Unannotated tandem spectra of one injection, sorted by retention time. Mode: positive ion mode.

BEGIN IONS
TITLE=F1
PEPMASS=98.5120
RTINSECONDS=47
79.0158 969
81.0720 573
81.9390 705
87.0026 808
88.0043 162
96.0083 940
97.0045 999
END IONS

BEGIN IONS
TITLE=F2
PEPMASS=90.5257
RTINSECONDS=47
79.0186 674
87.0056 477
88.0237 999
END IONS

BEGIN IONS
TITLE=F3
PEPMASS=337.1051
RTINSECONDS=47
113.0486 43
134.0757 45
165.0860 52
166.0875 101
171.0678 44
179.1122 47
183.0974 49
205.0931 90
206.0204 46
207.0290 45
207.0633 47
212.0712 65
216.1557 48
234.9876 51
242.9537 51
248.9778 44
264.0828 70
273.0589 49
299.1311 44
309.0919 59
319.2820 44
337.1047 999
END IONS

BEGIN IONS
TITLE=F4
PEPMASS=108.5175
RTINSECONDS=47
81.0702 922
98.0116 999
98.0569 77
106.0348 599
END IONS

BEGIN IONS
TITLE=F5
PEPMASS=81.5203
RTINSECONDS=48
79.0193 999
END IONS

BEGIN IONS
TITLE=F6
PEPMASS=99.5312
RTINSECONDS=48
88.0239 999
97.0299 849
97.9998 632
END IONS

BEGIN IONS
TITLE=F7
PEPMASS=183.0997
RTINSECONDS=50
81.0327 77
88.9338 83
97.9727 165
97.9900 94
113.9678 138
131.9736 160
140.9895 76
141.9606 148
156.0472 83
159.0367 76
159.9709 138
162.0091 163
165.0166 86
165.0898 200
166.1090 80
167.0739 86
167.1021 142
172.0314 115
173.0471 86
173.8642 85
180.0181 97
183.1006 999
END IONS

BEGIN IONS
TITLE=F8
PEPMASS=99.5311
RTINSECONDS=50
77.0122 999
81.0667 874
88.0006 812
88.0230 734
97.0300 890
END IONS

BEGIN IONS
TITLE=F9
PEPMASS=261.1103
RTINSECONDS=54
121.0119 124
125.0985 108
132.1031 112
143.1095 220
161.1017 118
167.0813 114
175.0378 110
187.0285 118
187.1889 112
199.1749 142
203.0007 110
205.0824 138
215.0773 114
219.0572 128
233.0773 108
237.0002 118
237.0583 110
242.0526 114
245.0436 146
245.0736 172
251.0839 110
261.1140 999
END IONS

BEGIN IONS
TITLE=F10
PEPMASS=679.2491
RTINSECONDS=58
170.0525 122
205.0997 124
217.9660 154
235.0486 124
235.1217 134
280.0151 117
337.1076 440
338.1147 189
349.1456 115
365.1359 999
365.1930 115
366.1415 244
367.1497 216
377.1119 122
383.4509 131
435.9528 113
457.0323 170
463.2418 152
467.1956 157
478.5225 115
504.0265 138
515.6217 138
END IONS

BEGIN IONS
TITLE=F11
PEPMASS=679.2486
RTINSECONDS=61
105.0422 114
143.1068 91
185.0112 113
222.0562 91
262.1156 105
277.0586 95
293.0043 95
301.0357 86
317.1269 95
337.1065 459
338.1151 93
364.8924 118
365.1353 999
366.1450 97
381.8525 93
384.9513 93
449.0985 104
466.0059 120
503.0940 88
586.1176 141
602.5093 109
608.9585 100
END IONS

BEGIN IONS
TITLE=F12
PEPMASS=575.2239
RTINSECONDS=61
143.1063 153
235.0242 184
235.0882 167
261.1109 427
261.1380 170
268.0522 173
283.1210 167
313.2021 175
315.1156 161
319.0240 173
337.1020 999
337.9214 156
338.1077 224
339.1134 170
365.1340 662
366.1432 269
383.1045 173
391.0921 153
415.0428 161
419.0949 144
534.0036 161
547.6523 159
END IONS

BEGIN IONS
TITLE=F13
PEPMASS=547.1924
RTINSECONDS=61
187.0286 123
188.0739 465
205.0997 222
233.0752 187
236.9575 142
272.0611 125
283.9781 139
291.1287 135
291.3289 144
332.0882 146
337.1022 999
338.1252 165
339.1139 125
344.0377 149
349.1790 130
357.1221 172
365.1331 128
372.1516 154
413.1129 135
441.1572 135
469.1701 144
519.0095 151
END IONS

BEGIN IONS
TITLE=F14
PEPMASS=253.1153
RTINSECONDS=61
105.0369 583
106.0369 512
110.0730 527
111.1184 551
116.9652 392
120.0945 480
121.0426 464
125.0942 527
126.9489 456
151.0375 448
155.1072 431
170.1251 496
172.0946 999
186.1189 536
193.1273 512
194.0319 456
198.0403 408
226.1007 392
229.1212 471
235.1178 456
237.0432 456
253.1161 911
END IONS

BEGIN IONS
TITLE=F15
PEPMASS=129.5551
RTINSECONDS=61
83.0441 554
88.0267 586
91.0263 760
94.0759 565
95.0465 662
96.9966 510
97.9841 500
100.0356 565
100.1191 76
101.0583 576
109.0420 749
110.9739 358
111.0430 500
111.0778 445
113.0586 999
113.0761 695
115.9632 217
117.0482 554
118.0470 825
121.1323 228
127.0094 521
127.0497 760
END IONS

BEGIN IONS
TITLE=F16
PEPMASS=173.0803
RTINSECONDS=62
95.0503 391
96.0551 321
99.0833 419
103.1032 475
110.9739 363
111.0472 419
113.0972 405
114.0926 552
128.0962 328
130.1158 335
137.0666 370
140.1375 454
141.0569 433
147.0026 363
155.1079 524
156.0706 363
157.0097 335
161.0614 433
165.0650 405
165.9833 335
166.0704 363
173.0790 999
END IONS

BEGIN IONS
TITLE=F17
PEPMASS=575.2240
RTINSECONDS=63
160.9958 252
223.0381 288
261.1079 669
278.0755 340
297.0338 273
320.0724 293
337.1060 989
338.1215 427
349.1567 273
350.0712 319
357.1258 278
364.9228 258
365.1342 999
366.1380 335
370.0451 319
397.0793 273
407.0536 335
413.2603 463
451.2784 247
455.2531 273
484.1099 278
557.5087 263
END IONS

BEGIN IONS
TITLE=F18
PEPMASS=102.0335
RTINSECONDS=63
79.0184 552
83.0550 587
84.9592 210
88.0218 999
95.9402 44
97.0260 719
END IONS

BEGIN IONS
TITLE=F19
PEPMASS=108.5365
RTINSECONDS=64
80.0691 999
81.0703 782
81.9966 825
82.0092 275
84.9575 536
END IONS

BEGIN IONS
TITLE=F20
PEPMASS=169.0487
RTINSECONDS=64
103.0003 686
105.0351 744
110.0063 500
116.0747 500
119.0430 637
123.0215 813
126.0311 696
126.9759 617
127.0520 529
128.0310 490
131.0542 490
137.0226 715
138.0250 617
138.0530 578
139.9947 490
141.0563 999
144.0384 558
144.9585 490
146.0713 568
155.0479 715
159.0167 744
166.9659 558
END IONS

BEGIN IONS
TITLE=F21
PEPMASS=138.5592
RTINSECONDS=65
84.9575 240
95.0523 280
97.0711 280
97.9900 235
102.0280 51
102.9640 250
108.0322 199
109.9709 296
110.0689 265
111.0473 321
116.9696 235
116.9976 357
119.0799 122
119.9558 204
120.0800 321
121.0398 999
121.9723 199
123.9561 173
124.9787 275
126.9647 331
127.0409 301
132.9822 199
END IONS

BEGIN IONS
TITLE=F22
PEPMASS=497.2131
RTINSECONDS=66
123.1186 90
173.0918 87
175.0302 77
183.0973 94
191.0635 81
195.0713 77
200.0629 88
273.0427 113
279.0347 106
291.0374 80
303.0400 85
311.1578 81
337.0597 81
337.1049 999
338.1099 169
357.1562 80
358.0886 90
365.1329 114
437.1661 85
473.0932 106
488.2091 85
495.1083 90
END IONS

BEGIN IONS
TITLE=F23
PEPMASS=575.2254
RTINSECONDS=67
125.0987 199
163.0051 186
230.9759 171
233.0759 208
235.0426 202
259.0795 195
261.1118 459
262.1222 233
318.0731 223
337.1027 782
338.1102 180
341.1270 183
365.1354 999
366.1305 217
369.0019 202
371.1936 217
383.1436 258
392.1033 208
409.0297 174
468.5504 189
482.1131 205
548.5322 189
END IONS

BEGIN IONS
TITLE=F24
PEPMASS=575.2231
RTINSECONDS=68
143.1068 225
150.0630 192
153.0539 214
208.0257 199
223.0587 192
261.1107 402
262.0770 192
264.9979 252
284.8699 218
315.0485 222
335.0476 278
337.1078 999
338.1054 282
341.0020 203
341.1232 233
343.1458 240
365.1371 639
366.1313 312
388.1292 244
404.1626 195
500.1461 214
541.5186 225
END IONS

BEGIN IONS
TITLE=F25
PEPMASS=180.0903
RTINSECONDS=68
84.9996 421
86.9463 414
113.0148 378
114.0465 471
121.1017 421
123.0435 500
124.0478 364
136.0698 507
138.0646 400
139.0770 464
151.0754 485
157.0532 507
159.0742 450
161.9913 371
162.9543 400
163.0583 328
163.9863 428
171.0873 999
171.1536 378
172.0912 435
173.0550 350
176.9660 457
END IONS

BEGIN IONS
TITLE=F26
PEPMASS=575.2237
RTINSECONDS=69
189.0406 216
198.0487 220
207.0547 195
228.1682 199
261.1086 300
263.0789 199
269.0231 195
282.0849 275
305.2276 250
313.0648 233
329.1091 199
337.1032 631
365.1368 999
366.1339 542
370.0451 313
373.1303 199
381.1224 220
402.0869 207
403.1281 195
413.0442 220
421.1569 224
457.0153 212
END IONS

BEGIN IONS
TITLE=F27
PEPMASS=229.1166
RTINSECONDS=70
105.0358 532
113.0613 451
118.0839 427
123.1075 459
134.0297 491
143.1092 508
149.0593 999
150.1385 483
152.0716 403
152.9383 459
157.0122 451
169.0866 919
180.0900 411
181.9465 459
183.1160 419
190.0589 435
193.1213 491
197.0846 693
205.1367 443
211.0935 419
211.1400 467
215.0202 467
END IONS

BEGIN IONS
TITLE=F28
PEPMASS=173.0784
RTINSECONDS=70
91.0518 341
93.0700 434
97.0691 341
99.0002 372
99.0418 379
109.0678 316
109.1010 354
110.0313 316
115.0732 316
115.0913 379
117.0771 316
125.9830 354
128.0219 316
128.0444 391
129.0430 372
131.0359 372
138.0950 440
151.0656 372
155.0746 379
155.1072 534
166.0320 385
173.0824 999
END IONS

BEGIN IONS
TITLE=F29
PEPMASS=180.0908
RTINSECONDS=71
105.0296 559
107.0836 589
111.0871 829
118.0450 599
123.0833 579
124.0539 539
125.9630 579
127.0565 500
139.0406 589
139.9846 769
143.1069 449
147.0340 549
151.0657 559
155.0424 719
157.0486 420
158.9063 429
159.0894 799
161.0514 460
167.9745 509
171.0827 609
177.0772 859
180.0922 999
END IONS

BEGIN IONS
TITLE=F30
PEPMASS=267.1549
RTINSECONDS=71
85.0986 612
98.9805 480
109.1011 471
121.0667 622
143.0807 471
143.1093 999
146.9955 480
162.0521 537
180.0955 631
186.1108 518
190.9810 556
192.1092 527
193.0445 509
213.0685 622
223.1627 650
224.9811 480
227.0135 725
233.0624 500
237.0525 688
243.0685 895
248.1284 735
251.0202 697
END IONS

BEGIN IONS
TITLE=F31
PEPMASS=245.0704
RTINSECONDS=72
93.0721 500
115.0382 507
159.8552 500
167.0842 999
180.1089 420
186.0702 476
186.1096 420
191.7678 452
194.0265 516
199.0673 666
204.9263 444
205.0743 500
211.2066 460
216.0420 460
217.0768 682
218.0484 428
223.0204 658
223.1362 523
227.1425 500
227.2025 460
237.0649 428
245.0692 745
END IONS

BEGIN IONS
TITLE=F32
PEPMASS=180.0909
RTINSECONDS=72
93.0778 472
96.0357 536
115.0083 436
118.0451 944
126.0456 999
139.0764 572
139.9631 463
142.0908 554
143.1117 908
143.9974 481
149.0589 581
150.0631 490
151.0462 599
159.0393 454
159.0870 636
160.0488 536
163.9687 527
166.0604 699
168.0596 490
171.0654 572
171.0973 790
178.0788 445
END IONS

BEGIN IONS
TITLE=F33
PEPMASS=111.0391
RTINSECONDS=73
79.0194 306
88.0192 274
88.0244 247
88.0314 451
97.0300 999
99.0114 494
100.0337 365
109.0223 215
END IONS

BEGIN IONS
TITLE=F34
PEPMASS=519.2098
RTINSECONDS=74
91.0576 275
151.0315 205
175.1512 221
188.0700 531
189.0824 225
203.1399 248
205.0968 999
239.0034 213
249.2321 228
279.1177 225
321.0551 213
327.2153 225
329.1133 267
329.2143 260
341.1848 209
355.0851 244
376.1283 209
403.0406 248
403.1125 205
431.9936 263
507.4919 228
508.5002 263
END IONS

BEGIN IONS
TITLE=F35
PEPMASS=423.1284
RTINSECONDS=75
139.0390 425
143.1045 315
163.0388 183
183.0989 233
188.0737 192
196.0255 195
197.1238 186
205.1008 290
211.1025 255
222.0718 211
223.1212 221
235.0974 252
239.0587 224
252.7409 208
261.1122 403
262.0665 186
280.0703 211
280.9142 205
291.0873 999
292.0930 337
323.0852 214
359.1351 205
END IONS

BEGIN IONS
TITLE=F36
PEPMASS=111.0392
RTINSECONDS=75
79.0176 293
87.0038 999
90.9096 201
96.0103 442
99.0101 465
101.1003 436
109.0263 195
111.0430 293
END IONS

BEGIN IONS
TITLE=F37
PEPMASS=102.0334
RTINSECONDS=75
79.0180 255
82.9988 65
84.9620 108
88.0227 999
89.8681 81
97.0274 280
END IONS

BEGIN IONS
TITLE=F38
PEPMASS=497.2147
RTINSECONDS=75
112.0741 94
223.0558 89
229.1003 112
259.0827 108
261.1156 103
267.0604 88
267.1449 89
283.6901 112
284.0385 101
304.0652 96
305.0263 89
317.0473 91
324.1188 124
334.1175 103
337.1052 999
337.6548 91
338.1023 359
352.1352 132
357.0208 118
392.0718 103
437.1368 115
465.1267 125
END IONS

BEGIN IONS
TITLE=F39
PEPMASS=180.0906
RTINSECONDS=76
97.0339 999
106.0594 755
109.0649 755
115.0487 609
118.0429 755
124.0514 889
131.0701 682
135.0513 865
135.1183 731
140.9530 792
144.0002 682
151.0681 731
153.0121 804
157.0023 792
157.0524 853
162.0191 877
162.0846 743
163.0279 646
166.0397 707
169.0817 682
171.0815 731
173.1571 731
END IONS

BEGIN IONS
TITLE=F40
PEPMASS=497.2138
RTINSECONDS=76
139.0382 131
143.1069 119
156.0744 149
221.0855 103
222.0385 113
259.1371 111
261.1085 383
261.1541 107
283.0776 107
289.1409 109
316.1435 125
324.0901 105
325.1934 111
337.1061 999
337.1617 115
338.1073 410
356.6790 109
365.1295 117
378.1281 107
402.9925 105
424.2063 137
473.1016 109
END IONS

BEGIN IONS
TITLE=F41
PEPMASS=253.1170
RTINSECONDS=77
87.0427 999
123.0215 903
133.0280 686
162.0805 734
163.0965 626
166.0859 554
172.0939 554
179.0032 602
180.0954 747
183.0612 758
194.0707 734
195.0938 710
199.0685 782
203.0973 638
209.0996 674
211.0043 734
211.0591 566
215.0173 698
219.1240 626
220.1199 626
230.1366 614
231.1118 566
END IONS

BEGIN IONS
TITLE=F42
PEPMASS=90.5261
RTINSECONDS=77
78.5094 278
79.0175 999
85.5228 314
88.0213 360
88.3871 170
88.5255 247
END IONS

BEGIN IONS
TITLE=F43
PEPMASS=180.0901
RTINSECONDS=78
97.1043 248
105.0361 265
123.0408 304
135.0559 353
137.0295 315
139.0335 265
140.0104 304
142.0622 270
143.1068 430
143.9953 281
152.0545 281
156.0446 315
157.0446 292
159.0777 359
162.1431 315
163.0837 292
168.0414 441
169.0196 469
169.0713 315
170.0370 486
171.0868 563
180.0925 999
END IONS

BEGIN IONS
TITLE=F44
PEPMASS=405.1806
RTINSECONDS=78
149.0612 427
163.0761 420
181.0652 565
188.0649 579
189.0734 405
196.0811 485
205.0817 434
205.0996 760
217.0755 622
218.0834 427
233.0795 999
234.0742 615
235.0516 637
245.0673 948
246.0677 420
253.0949 500
270.0807 434
281.0473 405
299.0729 456
317.0950 427
321.0940 434
359.1896 420
END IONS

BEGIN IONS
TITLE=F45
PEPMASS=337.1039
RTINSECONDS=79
105.0335 41
143.1116 34
158.0652 43
172.0625 36
175.0431 46
179.0683 67
180.0873 45
181.0844 68
183.1000 41
188.0648 39
211.0763 35
222.0768 37
230.0942 36
235.0607 36
246.9958 36
247.1115 44
257.0947 156
285.0544 50
307.1130 38
319.1303 41
321.0939 35
337.1066 999
END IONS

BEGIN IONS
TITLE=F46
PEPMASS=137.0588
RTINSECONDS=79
95.0949 371
109.0595 282
114.9698 378
117.0146 269
118.0449 275
118.9409 333
125.0386 544
126.0455 109
126.9668 237
137.0576 999
END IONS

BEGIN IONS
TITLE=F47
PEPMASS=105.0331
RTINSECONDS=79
100.0156 445
105.0358 999
END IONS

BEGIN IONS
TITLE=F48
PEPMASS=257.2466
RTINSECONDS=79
77.9449 404
105.0335 719
118.0406 438
150.0605 404
163.0739 931
163.1015 472
165.0599 486
180.0906 404
182.0654 445
185.0949 431
192.0705 540
193.0735 397
201.0199 500
205.0421 417
206.0860 397
217.9629 397
239.0523 397
239.1236 493
239.1480 999
248.0864 780
249.0844 540
254.1365 438
END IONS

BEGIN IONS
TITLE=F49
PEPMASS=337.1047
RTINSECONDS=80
105.0279 67
132.0780 60
141.0521 61
181.0843 95
183.0972 133
193.0802 72
211.0936 90
219.0562 60
223.0526 55
225.0734 69
225.1062 62
233.0653 68
236.0615 69
243.0558 67
248.0875 60
248.1407 68
249.0467 75
252.0615 85
254.0382 57
290.0643 64
321.1402 63
337.1057 999
END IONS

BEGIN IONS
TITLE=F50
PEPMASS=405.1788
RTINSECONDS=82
107.0835 304
149.0611 247
181.0516 276
188.0718 704
193.0167 300
199.0632 766
205.0973 676
217.0725 523
222.9666 257
227.0673 309
229.0339 247
233.0829 885
244.0860 328
245.0157 252
245.0698 999
263.0801 433
321.1295 271
321.2115 300
348.1171 371
383.2250 300
388.1717 276
405.1783 452
END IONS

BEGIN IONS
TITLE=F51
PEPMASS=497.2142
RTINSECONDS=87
194.9275 116
197.0038 79
201.0652 72
221.0472 77
231.9257 83
261.1093 138
267.1482 74
284.1525 74
291.0746 75
294.2104 93
308.1141 91
313.1004 75
317.3289 88
334.1786 79
335.1023 80
335.1788 120
337.1036 999
338.1083 194
344.9051 90
373.2151 80
402.0911 79
466.8779 80
END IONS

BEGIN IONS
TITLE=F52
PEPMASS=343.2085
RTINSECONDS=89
105.0324 107
157.0172 40
163.0758 329
164.0766 62
165.0922 44
183.0316 50
183.0999 999
184.1064 83
204.1186 50
209.2405 62
275.0865 42
309.1723 43
341.2763 68
END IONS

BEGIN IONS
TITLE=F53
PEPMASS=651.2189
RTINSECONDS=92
192.9920 84
225.1123 88
239.0310 90
291.0847 87
307.1481 90
324.0508 120
335.0950 98
335.6739 85
337.1053 999
338.1096 186
338.1701 85
351.0764 104
364.0537 106
387.0959 116
391.1039 92
429.1138 85
440.3267 98
487.1551 101
560.5504 125
582.1198 92
598.7527 114
601.0560 101
END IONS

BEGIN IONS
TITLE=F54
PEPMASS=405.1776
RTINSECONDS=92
85.9683 289
109.1052 353
126.1013 293
181.0561 434
185.1194 247
199.0647 642
207.0061 272
217.0749 680
221.0235 280
224.0993 276
231.0544 280
233.0811 272
245.0708 999
246.0720 327
263.0823 578
264.0844 412
274.0554 255
299.0556 344
341.1625 276
359.1782 463
360.1766 276
403.1282 255
END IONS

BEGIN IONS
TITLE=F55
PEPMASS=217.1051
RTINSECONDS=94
93.0662 170
95.0465 187
105.0345 179
123.0810 167
124.1199 145
126.0009 159
128.0152 167
133.0188 193
143.9906 299
145.0854 154
157.0845 204
174.9906 154
177.0719 162
183.1050 304
187.0749 181
195.0452 282
199.0629 181
199.0994 170
204.0491 204
207.0634 170
211.1140 176
217.1077 999
END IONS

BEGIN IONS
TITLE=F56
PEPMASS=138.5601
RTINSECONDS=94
80.9432 749
96.9595 683
97.0672 657
98.9548 710
103.9650 552
111.0808 486
116.0040 526
116.0468 644
116.9717 657
117.0406 434
118.0453 999
120.0451 500
121.0339 526
124.0734 723
124.9675 683
125.0231 355
125.9965 657
126.0433 696
126.9656 880
127.0520 828
130.0410 683
END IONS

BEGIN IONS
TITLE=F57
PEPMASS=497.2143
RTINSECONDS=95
105.0321 80
172.0966 120
185.0835 225
224.9722 83
225.1107 139
230.0733 77
241.1121 93
243.0530 84
258.0661 106
261.1094 152
266.0704 94
269.0885 89
280.0784 82
284.1189 87
303.0295 80
307.1342 86
311.0684 96
325.0573 116
337.1067 999
338.1055 223
376.1128 90
434.1118 99
END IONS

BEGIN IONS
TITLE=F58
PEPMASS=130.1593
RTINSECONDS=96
86.0237 183
88.0212 183
91.0310 176
96.0104 170
97.0241 167
97.0985 135
97.9939 167
113.0635 189
115.9997 176
116.9352 79
117.0427 186
118.0040 135
118.0459 882
119.9536 154
125.0987 158
127.0117 195
127.0498 126
127.1081 50
130.1573 999
END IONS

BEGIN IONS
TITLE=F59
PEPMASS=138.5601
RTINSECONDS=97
83.9415 698
108.0424 999
109.0470 578
109.1010 505
115.9675 626
116.0018 457
116.9631 626
120.0428 541
121.0376 602
121.9735 554
122.0663 662
124.0401 72
125.0341 144
136.0536 698
END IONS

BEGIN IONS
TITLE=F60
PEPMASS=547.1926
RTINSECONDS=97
149.0612 148
176.0204 209
205.0968 254
209.0449 180
233.0778 333
235.0363 153
247.3116 151
263.1208 151
294.0977 156
308.0964 148
334.9493 161
335.0439 156
337.1055 999
338.1106 346
358.6830 164
366.0706 174
395.0654 156
407.0479 148
416.9648 148
435.1270 193
465.9029 151
489.9718 156
END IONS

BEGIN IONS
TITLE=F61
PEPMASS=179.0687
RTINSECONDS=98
86.0956 439
88.0136 571
91.0328 768
93.0662 626
95.0891 801
124.0490 538
127.0502 790
136.0744 560
137.0549 560
143.1090 966
146.9809 746
150.0605 615
151.0558 801
155.9850 714
157.0546 790
160.9857 461
161.1018 604
170.0733 692
171.0778 889
176.0864 505
177.0612 670
179.0682 999
END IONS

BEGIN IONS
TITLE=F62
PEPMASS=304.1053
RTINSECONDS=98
93.0758 525
105.0340 533
125.1031 429
137.0609 696
170.9976 377
179.0643 400
179.0856 422
181.0561 496
187.0911 392
209.0593 503
218.1362 392
227.0853 422
231.2689 599
241.0639 385
245.0698 999
246.0639 474
253.1613 466
261.0737 422
262.0673 385
270.0840 429
285.2828 392
287.0081 511
END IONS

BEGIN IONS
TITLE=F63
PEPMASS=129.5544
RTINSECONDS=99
83.0894 858
99.0279 478
100.0753 366
101.0583 619
107.0219 760
109.0387 928
111.0807 971
117.0147 731
117.0383 999
117.8441 408
118.0426 999
127.0497 155
END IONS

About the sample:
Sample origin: Homo sapiens
Mass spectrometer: maXis (Bruker Daltonics maXis series)
Preparation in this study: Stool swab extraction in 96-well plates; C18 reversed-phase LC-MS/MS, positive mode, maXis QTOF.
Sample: material: human stool
Dataset: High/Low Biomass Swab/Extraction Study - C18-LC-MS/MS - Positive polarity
